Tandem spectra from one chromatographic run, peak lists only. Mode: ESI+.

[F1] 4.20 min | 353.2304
85.068(257), 94.062(212), 114.087(212), 115.113(189), 133.102(227),
135.120(174), 150.061(227), 174.024(348), 195.107(265), 222.102(182),
235.098(257), 246.135(189), 248.098(189), 249.109(272), 253.123(227),
260.129(288), 263.157(235), 298.676(212), 327.115(310), 334.207(310),
337.138(235), 353.234(999)

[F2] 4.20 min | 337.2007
96.088(226), 123.044(150), 163.073(185), 191.028(171), 215.091(219),
221.088(157), 225.094(164), 244.171(157), 247.180(157), 249.112(150),
257.160(240), 265.034(212), 289.114(246), 301.236(150), 307.671(192),
314.171(356), 320.147(157), 320.175(150), 333.179(150), 335.178(192),
335.232(144), 337.199(999)

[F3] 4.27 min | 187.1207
93.066(141), 113.098(110), 122.093(74), 125.097(178), 139.039(172),
151.105(135), 159.125(178), 164.056(67), 168.949(153), 170.053(129),
171.104(135), 187.120(999)

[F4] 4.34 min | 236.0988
97.097(48), 108.053(177), 111.049(118), 125.097(156), 126.086(54),
157.019(134), 159.119(102), 160.060(398), 177.166(166), 181.036(118),
183.032(172), 189.046(156), 189.115(166), 198.967(54), 199.074(140),
209.052(124), 227.059(408), 227.127(140), 236.101(999)

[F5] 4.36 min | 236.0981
101.094(229), 113.045(137), 125.091(131), 152.073(196), 165.096(215),
189.111(157), 199.127(163), 207.033(124), 213.036(144), 217.201(91),
227.059(176), 231.063(157), 236.096(999)

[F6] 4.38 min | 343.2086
127.106(84), 133.065(73), 145.102(73), 163.078(78), 174.115(81),
203.121(73), 231.045(70), 233.081(105), 240.228(70), 251.197(75),
259.079(93), 262.188(84), 267.164(73), 297.081(81), 307.164(70),
308.205(67), 325.100(87), 326.243(75), 326.920(81), 337.207(73),
341.274(84), 343.211(999)

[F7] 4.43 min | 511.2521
125.093(190), 164.056(197), 165.094(184), 174.071(258), 177.095(251),
186.998(251), 223.126(211), 253.142(190), 261.045(224), 262.108(211),
293.141(224), 315.793(211), 339.186(197), 341.162(224), 393.257(211),
407.004(217), 408.251(279), 449.126(190), 477.068(265), 507.998(197),
509.330(217), 511.252(999)

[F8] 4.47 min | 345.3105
113.039(110), 131.084(114), 165.158(114), 184.180(114), 191.070(155),
195.018(119), 223.094(150), 235.080(146), 239.002(132), 239.171(150),
240.231(999), 241.240(351), 263.186(110), 279.884(132), 281.071(114),
287.196(146), 293.217(123), 294.117(128), 315.234(119), 317.150(123),
327.212(123), 345.311(666)

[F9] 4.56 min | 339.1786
123.152(84), 138.020(227), 181.068(168), 195.118(101), 213.048(151),
233.184(134), 241.861(160), 246.119(218), 251.105(218), 254.109(193),
265.883(260), 285.761(50), 305.223(294), 306.139(302), 320.192(126),
332.143(327), 337.103(210), 337.200(176), 339.178(999)

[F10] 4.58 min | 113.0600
113.060(999)

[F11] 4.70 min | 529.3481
110.033(230), 203.132(256), 213.112(273), 232.097(290), 257.738(265),
275.149(248), 279.138(299), 289.154(248), 309.143(273), 318.189(256),
367.212(248), 372.678(248), 385.234(299), 435.343(265), 435.409(239),
470.514(341), 507.997(239), 512.284(265), 514.757(239), 527.327(452),
527.732(265), 529.347(999)

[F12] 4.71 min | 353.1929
106.076(143), 111.080(143), 123.043(148), 153.126(174), 163.093(180),
168.111(153), 190.099(159), 197.017(143), 214.084(159), 215.062(159),
227.109(169), 228.085(132), 263.205(159), 276.168(174), 277.165(143),
295.152(137), 311.275(143), 320.182(148), 323.178(137), 333.206(143),
351.216(217), 353.190(999)

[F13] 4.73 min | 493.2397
100.045(117), 173.118(109), 181.087(105), 207.143(105), 240.059(152),
259.163(159), 281.171(109), 288.907(120), 297.229(109), 310.236(128),
341.242(109), 347.224(117), 348.197(128), 348.424(109), 349.719(152),
359.869(198), 406.739(120), 451.233(109), 471.197(120), 474.982(136),
475.165(136), 493.242(999)

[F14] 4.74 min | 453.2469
111.078(170), 145.091(190), 189.115(184), 207.131(184), 209.116(245),
217.146(217), 222.104(184), 257.108(177), 265.063(184), 269.177(231),
287.238(170), 313.035(170), 313.179(184), 318.097(204), 337.138(217),
371.660(231), 391.273(245), 415.136(204), 437.311(204), 451.236(367),
451.280(299), 453.247(999)

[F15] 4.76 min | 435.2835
99.042(303), 121.042(232), 139.049(232), 189.093(277), 191.141(250),
193.082(241), 209.093(268), 217.105(241), 241.072(259), 247.305(294),
270.119(294), 277.221(241), 288.928(232), 291.194(259), 301.813(241),
321.048(232), 347.213(277), 384.090(294), 403.188(392), 433.242(348),
433.266(508), 435.280(999)

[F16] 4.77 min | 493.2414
143.113(262), 187.151(313), 215.056(333), 244.133(313), 245.033(303),
245.177(282), 266.137(282), 273.086(363), 286.121(313), 295.282(272),
309.073(262), 324.842(353), 350.106(303), 392.034(272), 406.715(404),
411.912(293), 437.811(293), 473.296(293), 475.234(383), 475.273(333),
490.268(323), 493.243(999)

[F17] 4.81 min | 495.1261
149.118(65), 185.946(50), 190.099(47), 197.079(42), 197.132(46),
200.245(68), 217.140(46), 227.115(46), 254.078(67), 271.079(47),
284.188(44), 291.159(39), 293.154(55), 341.161(44), 346.136(59),
347.104(135), 389.232(47), 462.163(46), 473.144(47), 493.271(85),
493.345(67), 495.129(999)

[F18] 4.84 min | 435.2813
97.098(180), 107.083(157), 121.037(151), 139.047(151), 162.068(186),
191.174(151), 195.074(163), 202.171(145), 229.076(163), 243.163(192),
279.268(221), 354.239(151), 380.823(192), 393.171(203), 396.836(244),
405.699(163), 425.736(157), 426.065(163), 431.107(157), 433.169(157),
433.251(360), 435.284(999)

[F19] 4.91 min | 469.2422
98.983(183), 126.097(209), 127.113(177), 135.085(209), 214.245(171),
234.012(209), 245.149(190), 259.166(228), 267.119(278), 285.135(228),
305.091(177), 311.905(209), 322.885(209), 354.978(196), 379.176(183),
394.475(177), 421.232(221), 422.070(253), 433.218(202), 437.202(177),
467.268(266), 469.241(999)

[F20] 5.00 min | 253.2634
137.134(50), 149.099(69), 181.103(57), 189.079(67), 195.140(41),
205.920(57), 213.092(50), 227.043(57), 232.941(100), 234.947(48),
253.265(999)

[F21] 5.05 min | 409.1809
104.027(165), 106.029(232), 118.041(633), 119.048(170), 120.019(149),
120.039(283), 136.110(149), 137.104(155), 163.114(149), 195.040(170),
212.032(227), 219.046(139), 278.227(144), 295.155(139), 296.148(160),
301.087(221), 306.163(268), 307.164(144), 353.059(155), 375.200(190),
407.255(283), 409.181(999)

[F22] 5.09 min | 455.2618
173.134(81), 225.107(71), 226.995(89), 231.100(63), 247.142(89),
255.871(68), 274.080(76), 277.082(68), 308.901(66), 332.118(87),
369.379(76), 380.150(66), 395.234(66), 399.195(81), 413.145(73),
427.228(66), 439.153(89), 453.109(68), 453.182(194), 453.228(139),
453.279(205), 455.260(999)

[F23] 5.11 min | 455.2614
149.094(74), 150.134(77), 159.085(79), 171.067(74), 197.129(97),
212.070(77), 253.085(74), 265.085(71), 295.203(82), 296.985(77),
300.075(79), 303.216(85), 331.120(79), 348.226(105), 413.323(71),
418.001(74), 422.070(97), 434.761(71), 435.193(77), 450.180(99),
453.193(108), 455.260(999)

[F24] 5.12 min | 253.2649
97.102(325), 114.091(252), 155.056(49), 186.905(244), 191.022(171),
191.182(227), 193.126(219), 199.932(317), 201.158(162), 216.929(195),
219.143(268), 224.088(195), 225.183(162), 232.033(211), 233.145(227),
234.186(300), 235.171(130), 235.941(89), 253.263(999)

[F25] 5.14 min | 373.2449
102.049(313), 139.115(262), 147.080(203), 169.125(178), 187.131(245),
227.142(313), 229.078(212), 245.046(203), 245.152(212), 254.243(229),
266.140(271), 268.269(254), 269.232(203), 271.141(220), 277.132(322),
279.237(237), 282.856(271), 313.211(957), 313.255(203), 314.226(229),
363.170(178), 373.246(999)

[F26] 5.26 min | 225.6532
81.068(379), 98.977(259), 109.102(166), 147.133(55), 160.026(222),
168.124(370), 193.040(130), 205.136(379), 205.198(259), 206.161(176),
214.148(999), 215.164(379), 223.129(389), 223.159(333), 224.106(240)

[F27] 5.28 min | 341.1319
105.036(166), 137.139(225), 154.928(250), 172.940(275), 190.960(533),
207.108(216), 208.968(233), 231.209(191), 240.232(225), 249.096(266),
249.219(200), 261.167(208), 283.148(216), 295.241(183), 305.100(266),
318.882(208), 322.155(191), 323.214(166), 324.239(225), 325.197(291),
339.239(208), 341.131(999)

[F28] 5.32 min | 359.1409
95.046(103), 125.095(125), 136.922(232), 144.098(125), 154.933(103),
172.942(129), 190.954(321), 193.123(103), 227.205(147), 241.205(116),
243.135(107), 246.920(103), 257.163(147), 260.177(147), 305.106(281),
323.125(112), 330.860(112), 341.130(839), 342.157(161), 343.166(120),
353.052(112), 359.142(999)

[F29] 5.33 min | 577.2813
95.089(104), 142.937(280), 232.061(113), 237.136(104), 243.126(122),
260.174(122), 292.146(149), 296.162(140), 311.125(999), 312.131(271),
313.119(118), 314.123(118), 329.145(149), 335.225(167), 337.102(122),
337.241(127), 359.148(113), 459.269(145), 532.759(208), 551.266(122),
575.300(122), 577.281(122)

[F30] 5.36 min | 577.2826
142.932(103), 159.115(87), 183.127(87), 193.123(95), 227.128(131),
245.146(81), 257.179(92), 258.067(78), 291.146(87), 295.179(81),
311.126(999), 312.082(100), 312.131(206), 313.128(165), 328.925(78),
367.281(95), 475.247(98), 557.301(87), 557.335(167), 558.345(103),
559.333(78), 570.294(98)

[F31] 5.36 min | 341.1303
113.028(305), 119.093(190), 136.923(644), 154.931(355), 172.940(429),
190.954(982), 208.926(281), 208.967(256), 210.958(198), 229.136(190),
240.201(239), 240.231(363), 271.167(223), 277.218(215), 289.127(256),
307.115(198), 321.141(215), 323.118(355), 325.204(446), 329.098(206),
339.257(520), 341.134(999)

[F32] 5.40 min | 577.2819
100.075(109), 113.094(121), 157.017(113), 189.112(202), 269.066(105),
290.161(113), 304.160(101), 310.998(101), 311.129(999), 311.196(113),
311.371(109), 312.133(255), 329.131(125), 330.140(146), 337.118(129),
338.097(109), 377.248(125), 391.230(105), 397.705(109), 531.207(113),
555.741(117), 558.383(105)

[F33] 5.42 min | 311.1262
80.955(50), 109.100(65), 137.104(81), 142.942(98), 149.021(55),
183.197(62), 211.218(43), 222.161(65), 251.140(77), 255.139(86),
267.201(77), 268.264(999), 269.272(43), 276.208(53), 280.130(72),
288.018(53), 293.219(50), 294.246(91), 295.224(48), 309.119(57),
309.143(65), 311.129(505)

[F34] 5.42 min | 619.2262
197.023(233), 215.000(196), 250.034(196), 269.949(178), 305.130(319),
337.109(380), 337.164(208), 353.138(178), 371.079(233), 375.282(178),
413.179(208), 415.242(190), 451.034(196), 469.048(545), 471.059(196),
471.188(233), 475.221(184), 483.217(184), 533.154(190), 596.800(202),
605.362(208), 619.230(999)

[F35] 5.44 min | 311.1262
103.120(132), 113.090(115), 142.917(90), 142.938(102), 160.934(81),
199.080(120), 206.089(120), 209.154(73), 227.073(60), 229.070(98),
249.187(90), 267.226(43), 268.232(98), 268.264(999), 291.139(149),
292.200(102), 294.280(90), 295.244(102), 309.118(102), 309.248(230),
311.125(931)

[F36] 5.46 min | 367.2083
107.081(164), 160.134(164), 173.131(207), 190.951(157), 245.049(193),
247.208(171), 250.185(200), 258.058(214), 260.161(250), 275.156(150),
279.214(150), 290.826(150), 322.173(171), 325.283(150), 327.226(150),
340.158(243), 342.137(328), 363.174(207), 365.158(207), 365.198(200),
365.226(185), 367.208(999)

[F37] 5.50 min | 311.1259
116.070(123), 127.074(279), 142.941(305), 149.094(149), 160.949(149),
185.088(195), 191.155(214), 217.222(136), 219.175(143), 227.022(149),
235.162(169), 243.042(188), 247.167(182), 268.263(629), 291.247(123),
293.215(389), 295.206(201), 307.129(227), 309.128(208), 309.166(195),
309.202(149), 311.127(999)

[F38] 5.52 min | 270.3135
95.087(177), 99.081(167), 151.143(172), 155.915(51), 172.142(30),
184.074(107), 197.117(167), 212.098(177), 233.187(51), 240.141(101),
253.205(117), 260.128(152), 265.147(162), 270.314(999)

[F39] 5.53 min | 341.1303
83.086(253), 136.925(190), 147.116(133), 154.929(190), 167.067(228),
174.939(183), 182.096(158), 190.951(215), 191.141(228), 240.232(493),
259.082(133), 289.256(190), 293.147(240), 299.168(202), 303.188(145),
307.265(190), 320.684(247), 322.270(152), 325.269(240), 326.023(164),
339.249(392), 341.129(999)

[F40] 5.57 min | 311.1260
105.069(114), 109.106(122), 142.939(161), 151.109(90), 210.157(55),
211.177(106), 227.073(90), 231.182(126), 241.109(106), 247.051(110),
249.149(67), 253.097(130), 253.205(118), 266.192(75), 267.868(55),
268.264(252), 268.308(79), 281.154(165), 282.284(122), 289.791(71),
309.220(106), 311.126(999)

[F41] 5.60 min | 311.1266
93.070(146), 144.946(126), 151.114(99), 183.170(159), 209.019(192),
256.164(172), 268.264(490), 275.189(112), 289.141(93), 293.199(93),
309.133(126), 309.164(172), 311.126(999)

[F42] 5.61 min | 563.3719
120.088(292), 155.106(256), 211.181(274), 221.117(230), 287.204(256),
297.044(239), 305.168(221), 307.147(265), 310.230(327), 320.182(221),
375.250(239), 387.217(212), 398.893(248), 399.204(274), 420.416(212),
439.701(256), 488.220(230), 555.258(256), 560.333(283), 561.021(292),
561.350(336), 563.373(999)

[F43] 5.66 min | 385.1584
151.055(148), 153.047(116), 223.138(151), 233.087(120), 241.147(165),
243.163(225), 261.173(260), 278.160(106), 287.190(492), 296.213(120),
304.171(116), 305.200(306), 310.906(113), 319.163(123), 321.205(106),
343.084(120), 349.129(134), 349.164(106), 367.142(999), 368.315(113),
369.139(109), 385.159(440)

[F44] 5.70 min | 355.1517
117.093(115), 123.116(111), 142.940(111), 151.151(156), 171.117(115),
191.147(156), 223.206(107), 245.232(119), 255.167(99), 263.241(86),
278.187(82), 295.248(70), 307.168(62), 311.226(74), 333.669(119),
335.184(181), 350.277(119), 353.168(74), 353.213(119), 353.261(90),
353.295(127), 355.154(999)

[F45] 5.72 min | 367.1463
163.093(197), 190.959(177), 216.973(190), 223.129(184), 225.160(313),
241.149(238), 241.198(177), 242.116(265), 243.165(279), 245.149(292),
259.153(313), 261.175(197), 269.181(435), 269.219(190), 273.112(184),
279.183(299), 287.155(177), 287.188(652), 289.220(231), 305.198(449),
365.295(184), 367.147(999)

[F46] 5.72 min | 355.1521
81.075(134), 109.102(100), 142.915(122), 142.939(226), 182.128(138),
189.167(119), 193.023(77), 201.224(38), 245.199(69), 263.247(92),
275.202(84), 292.714(126), 319.187(103), 321.045(77), 321.245(103),
325.664(126), 331.179(50), 337.131(54), 337.277(69), 346.968(65),
353.161(61), 355.152(999)

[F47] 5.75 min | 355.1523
99.113(66), 111.114(69), 142.937(62), 260.219(52), 277.258(52),
283.269(45), 287.356(62), 290.124(35), 295.282(41), 299.148(76),
316.175(38), 323.172(83), 325.169(100), 331.194(59), 335.156(86),
336.287(83), 339.251(45), 345.879(114), 349.317(59), 353.210(69),
353.258(55), 355.154(999)

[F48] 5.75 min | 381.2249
133.061(98), 159.115(95), 163.142(72), 167.116(113), 212.090(60),
232.031(66), 244.881(76), 259.156(69), 278.224(126), 301.191(63),
342.073(85), 343.195(82), 357.677(79), 363.182(117), 365.227(98),
367.151(98), 368.836(123), 369.144(129), 377.147(82), 379.226(72),
379.251(85), 381.226(999)

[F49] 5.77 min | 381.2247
145.102(144), 165.127(219), 182.083(107), 186.139(155), 190.949(123),
191.144(107), 199.150(118), 217.082(134), 227.094(123), 241.162(182),
285.129(118), 309.220(176), 317.146(91), 321.302(102), 339.123(134),
346.234(176), 363.251(118), 373.102(107), 375.201(118), 377.171(144),
379.239(107), 381.228(999)

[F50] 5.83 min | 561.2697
117.072(202), 174.944(157), 217.179(202), 237.109(157), 251.131(163),
265.103(180), 289.101(196), 291.200(196), 314.927(157), 339.219(146),
341.239(208), 361.268(202), 377.148(185), 407.097(152), 423.139(146),
481.367(146), 508.793(219), 515.268(191), 558.284(146), 559.131(163),
559.321(241), 561.270(999)

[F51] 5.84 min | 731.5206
173.132(93), 251.109(111), 272.836(87), 296.292(223), 315.192(84),
318.280(238), 363.336(187), 371.230(93), 375.166(87), 375.217(96),
386.267(90), 387.223(78), 421.340(999), 422.345(241), 423.345(96),
462.253(87), 486.251(81), 565.786(108), 570.029(162), 701.997(87),
729.369(120), 729.442(169)

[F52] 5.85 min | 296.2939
91.047(48), 95.085(85), 163.028(59), 179.142(63), 219.164(65),
231.203(37), 239.236(61), 251.100(46), 252.921(57), 255.238(31),
296.296(999)

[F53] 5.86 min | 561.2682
85.101(231), 133.077(173), 161.055(185), 172.096(179), 177.111(185),
227.097(156), 227.123(173), 265.157(231), 273.132(185), 283.172(202),
297.229(167), 344.196(162), 367.259(208), 390.309(185), 405.359(191),
481.315(173), 495.286(196), 506.782(271), 547.230(173), 558.341(196),
559.277(156), 561.271(999)

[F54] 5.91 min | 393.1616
93.070(270), 109.102(219), 123.041(219), 217.072(211), 221.126(241),
261.080(219), 261.174(365), 269.178(343), 279.161(219), 281.064(233),
289.195(233), 297.237(999), 298.246(248), 305.199(219), 313.215(226),
314.222(350), 331.214(226), 334.193(262), 364.169(219), 377.197(438),
391.296(233), 393.158(248)

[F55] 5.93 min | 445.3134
129.071(132), 153.084(121), 169.050(151), 171.096(98), 177.127(98),
199.150(102), 297.188(106), 299.248(91), 300.127(95), 316.175(159),
323.143(106), 339.270(132), 340.290(98), 345.192(106), 363.216(106),
370.172(129), 412.183(151), 415.181(114), 439.233(87), 443.318(117),
443.760(102), 445.314(999)

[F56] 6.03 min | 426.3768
125.131(20), 321.884(20), 322.310(999), 323.150(20), 323.312(262),
324.318(51), 331.215(20), 411.176(62), 426.377(119)

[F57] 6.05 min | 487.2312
93.066(18), 142.936(19), 151.055(21), 157.089(22), 175.150(17),
183.119(19), 243.216(26), 280.160(24), 313.269(24), 367.282(37),
381.195(19), 383.275(27), 385.269(20), 403.276(17), 407.265(26),
427.261(18), 427.292(26), 432.174(24), 445.271(19), 484.226(31),
485.131(17), 487.231(999)

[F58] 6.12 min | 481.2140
173.089(60), 223.136(75), 224.989(57), 225.150(92), 241.148(112),
243.161(132), 261.175(115), 287.185(147), 288.197(57), 289.189(59),
305.192(87), 331.216(110), 332.220(62), 349.228(74), 375.240(161),
376.242(57), 401.263(233), 402.253(75), 419.265(181), 420.275(87),
479.300(87), 481.212(999)

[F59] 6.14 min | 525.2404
180.137(48), 223.135(48), 225.156(49), 233.070(83), 243.164(49),
251.077(61), 257.210(48), 261.168(60), 269.177(65), 287.188(118),
305.196(83), 313.204(78), 331.214(84), 357.233(49), 375.238(102),
401.255(91), 402.261(49), 419.263(85), 445.286(298), 445.323(67),
523.320(74), 525.240(999)

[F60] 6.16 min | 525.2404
189.043(92), 207.058(65), 225.151(163), 233.067(60), 234.070(61),
243.160(89), 244.099(54), 251.082(94), 269.178(61), 287.185(203),
305.196(63), 313.209(81), 331.213(82), 332.213(72), 357.230(72),
375.243(167), 401.265(60), 402.256(72), 419.253(84), 445.283(224),
446.289(87), 525.241(999)

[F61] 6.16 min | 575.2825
194.157(41), 195.054(39), 221.074(39), 245.158(36), 254.100(38),
262.046(41), 273.166(44), 283.115(56), 309.126(40), 384.285(40),
401.215(49), 455.332(153), 456.335(72), 471.329(55), 493.271(39),
495.729(38), 502.813(42), 547.802(49), 548.889(39), 557.372(40),
573.094(39), 575.285(999)

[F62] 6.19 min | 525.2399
207.014(66), 207.053(57), 225.153(103), 236.181(68), 243.164(105),
249.125(68), 251.080(66), 259.089(57), 262.175(87), 280.189(59),
287.188(64), 323.265(69), 331.210(153), 332.224(62), 332.859(57),
401.260(75), 402.262(85), 419.274(114), 445.283(350), 446.290(98),
522.342(60), 525.241(999)

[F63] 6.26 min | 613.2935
133.087(56), 189.044(89), 207.057(122), 233.068(127), 234.069(48),
249.149(51), 251.082(141), 252.072(50), 259.090(48), 277.099(101),
283.265(50), 331.209(76), 362.161(53), 375.243(86), 376.245(54),
401.256(71), 419.277(60), 427.727(50), 445.280(122), 446.282(71),
533.336(228), 613.293(999)

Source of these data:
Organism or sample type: Homo sapiens
Instrument: maXis
Preparation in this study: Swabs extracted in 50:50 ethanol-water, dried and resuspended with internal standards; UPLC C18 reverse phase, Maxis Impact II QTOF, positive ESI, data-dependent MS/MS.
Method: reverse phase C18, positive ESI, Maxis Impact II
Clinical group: healthy
Material: skin swab, lower back
Time: Week 7
Data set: Lululemon clothes study
Tags: clothes, beauty
Accession: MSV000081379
